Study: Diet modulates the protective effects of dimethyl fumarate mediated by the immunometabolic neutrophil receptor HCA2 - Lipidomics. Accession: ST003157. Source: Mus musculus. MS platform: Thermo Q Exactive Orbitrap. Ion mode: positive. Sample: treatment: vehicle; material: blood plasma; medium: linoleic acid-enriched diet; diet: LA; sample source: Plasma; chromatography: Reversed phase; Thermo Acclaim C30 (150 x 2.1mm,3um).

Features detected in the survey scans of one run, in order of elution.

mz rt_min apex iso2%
812.617 12.42 1.8e9 15
1624.224 12.42 7.5e7 57
1612.226 12.42 2.1e7 56
752.559 12.42 1.8e7 -
834.597 12.48 1.5e8 -
1482.904 12.48 8.5e7 38
758.222 12.48 7.7e7 55
1499.931 12.48 4.2e7 38
1504.886 12.48 1.9e7 41
600.520 12.55 8.1e7 8
605.475 12.55 5.2e7 9
1187.961 12.55 2.5e7 26
785.654 12.62 1.1e8 13
784.584 12.62 3.2e7 -
762.601 12.67 3.7e8 12
759.638 12.67 3.8e7 12
772.622 12.67 3.5e7 -
815.633 12.72 1.2e8 6
1600.211 12.72 5.8e7 -
1550.208 12.72 4.7e7 41
1456.888 12.72 2.9e7 40
788.556 12.78 3.3e7 19
788.617 12.85 7.4e9 13
1576.226 12.85 9.9e8 51
2376.329 12.85 2.1e7 24
2375.829 12.85 1.9e7 46
2386.317 12.90 2.6e7 -
811.667 12.96 2.0e8 15
1598.206 13.01 7.6e7 -
1598.709 13.01 2.5e7 25
810.597 13.05 1.5e8 -
878.586 13.12 1.8e7 13
814.632 13.23 4.7e8 15
838.630 13.23 5.8e7 28
836.614 13.28 8.7e7 -
785.655 13.28 4.6e7 13
610.540 13.34 2.6e7 8
799.671 13.79 5.1e7 15
1470.907 13.84 2.2e7 36
802.634 14.17 1.2e8 14
840.648 14.17 4.1e7 16
824.615 14.17 2.1e7 -
832.241 14.29 2.3e7 73
548.504 14.43 2.8e8 8
475.415 14.43 6.1e7 6
553.458 14.43 3.9e7 8
419.352 14.43 2.8e7 4
591.495 14.49 1.8e7 -
617.511 14.55 1.5e8 9
577.518 14.55 7.2e7 9
612.556 14.55 3.8e7 10
799.668 14.55 3.5e7 12
1212.034 14.55 2.6e7 36
643.525 14.59 5.9e7 10
1228.028 14.59 4.7e7 -
603.534 14.59 4.6e7 9
638.570 14.59 3.3e7 9
628.550 14.65 6.1e8 9
633.505 14.65 2.3e8 9
1244.022 14.65 2.3e8 35
411.346 14.65 7.8e7 -
439.377 14.65 6.3e7 -
1239.064 14.65 4.4e7 35
1254.042 14.65 3.8e7 39
774.636 14.65 2.7e7 13
649.478 14.65 1.9e7 13
824.650 14.76 3.3e7 22
813.684 14.80 2.0e9 15
835.664 14.80 3.1e8 15
1626.360 14.80 8.5e7 58
1648.340 14.80 7.5e7 58
1484.918 14.87 4.1e7 39
1501.945 14.87 2.0e7 39
816.647 15.00 1.9e8 15
790.632 15.00 8.0e7 13
838.628 15.00 3.5e7 -
787.670 15.05 2.9e8 14
809.651 15.05 7.3e7 -
832.663 15.23 1.1e8 15
792.671 15.23 7.4e7 15
630.618 15.23 3.6e7 10
811.686 15.23 3.1e7 -
1642.338 15.23 2.3e7 -
806.649 15.46 6.5e7 15
766.657 15.46 3.6e7 14
784.668 15.46 3.0e7 15
815.699 15.51 4.3e7 12
647.461 15.61 2.4e7 11
801.686 16.01 1.5e8 14
823.667 16.01 4.4e7 14
820.662 16.22 4.0e7 15
780.669 16.22 2.5e7 19
798.680 16.22 2.0e7 16
656.581 16.34 2.2e9 11
1300.083 16.34 5.9e8 39
439.377 16.34 5.5e8 5
661.535 16.34 3.4e8 10
1295.129 16.34 2.4e8 42
677.509 16.34 2.2e7 14
467.408 16.39 8.3e7 -
411.345 16.39 3.2e7 -
682.596 16.49 8.7e7 19
1309.158 16.49 5.2e7 40
1326.099 16.49 3.5e7 42
630.618 16.54 1.2e8 11
670.610 16.54 6.5e7 11
648.629 16.54 5.3e7 10
687.552 16.54 4.7e7 11
1335.174 16.54 2.0e7 44
708.613 16.65 4.0e7 13
713.568 16.65 3.6e7 12
654.639 16.65 1.9e7 -
815.700 16.71 4.2e8 15
604.602 16.71 3.0e7 10
644.595 16.71 2.8e7 11
837.681 16.75 1.2e8 15
834.679 16.94 6.9e7 15
794.688 16.94 3.9e7 16
812.699 16.94 3.2e7 -
632.634 16.94 1.9e7 11
668.655 17.35 3.4e7 12
618.619 17.35 3.1e7 11
690.637 17.35 2.7e7 11
658.611 17.40 4.2e7 11
760.644 17.49 2.0e7 15
467.408 17.59 9.2e8 6
1356.146 17.59 5.9e8 42
1351.191 17.59 3.8e8 44
689.566 17.59 3.5e8 11
684.612 17.63 3.0e9 11
439.377 17.63 3.0e8 5
705.540 17.63 1.9e7 15
710.627 17.67 5.6e8 13
1382.161 17.67 1.2e8 44
493.424 17.67 1.1e8 -
495.439 17.67 9.5e7 6
521.455 17.67 7.9e7 -
1377.205 17.67 7.4e7 45
411.345 17.67 3.3e7 4
715.582 17.72 8.3e7 12
1408.177 17.77 4.8e7 48
638.643 17.77 1.9e7 -
736.644 17.82 3.5e8 13
741.598 17.82 1.5e8 14
519.440 17.82 9.0e7 -
1460.209 17.82 3.0e7 51
1434.193 17.82 1.8e7 52
632.634 17.96 1.1e8 11
672.626 17.96 9.3e7 11
650.644 17.96 5.5e7 11
1391.237 17.96 3.0e7 50
1322.263 17.96 2.5e7 44
652.660 18.34 2.8e7 11
674.642 18.34 2.4e7 11
817.610 18.39 6.1e7 17
812.655 18.39 5.1e7 19
795.629 18.39 4.0e7 18
864.708 18.39 2.6e7 20
793.632 18.53 2.1e7 -
788.675 18.57 3.3e7 -
467.408 18.62 4.1e8 6
712.644 18.67 2.8e9 13
738.659 18.67 2.1e9 14
495.439 18.67 8.3e8 7
521.455 18.67 6.2e8 -
1407.254 18.67 2.7e8 46
1412.208 18.67 2.7e8 47
439.377 18.67 2.5e8 5
1438.224 18.67 2.4e8 50
1433.269 18.67 2.3e8 50
717.598 18.67 2.3e8 12
743.613 18.67 1.8e8 13
1459.284 18.67 6.1e7 53
493.424 18.67 4.8e7 -
549.487 18.71 3.2e7 -
1464.239 18.76 7.8e7 48
764.675 18.80 5.8e8 15
547.471 18.80 6.5e7 -
519.440 18.80 5.8e7 -
1490.255 18.80 3.4e7 56
814.690 18.80 1.9e7 -
769.630 18.85 1.2e8 14
790.690 18.85 6.9e7 18
1516.272 18.85 2.1e7 60
795.647 18.90 2.3e7 16
866.724 19.12 3.0e7 20
840.708 19.12 2.7e7 -
726.661 19.12 2.2e7 12
752.677 19.12 1.8e7 15
821.662 19.39 4.0e7 -
847.678 19.39 3.6e7 19
816.707 19.43 7.7e7 -
842.723 19.43 7.4e7 -
766.691 19.53 2.5e9 15
740.675 19.53 2.2e9 14
495.440 19.53 4.0e8 6
549.487 19.53 3.8e8 7
521.455 19.53 3.5e8 -
467.408 19.53 3.2e8 6
1489.332 19.53 2.3e8 56
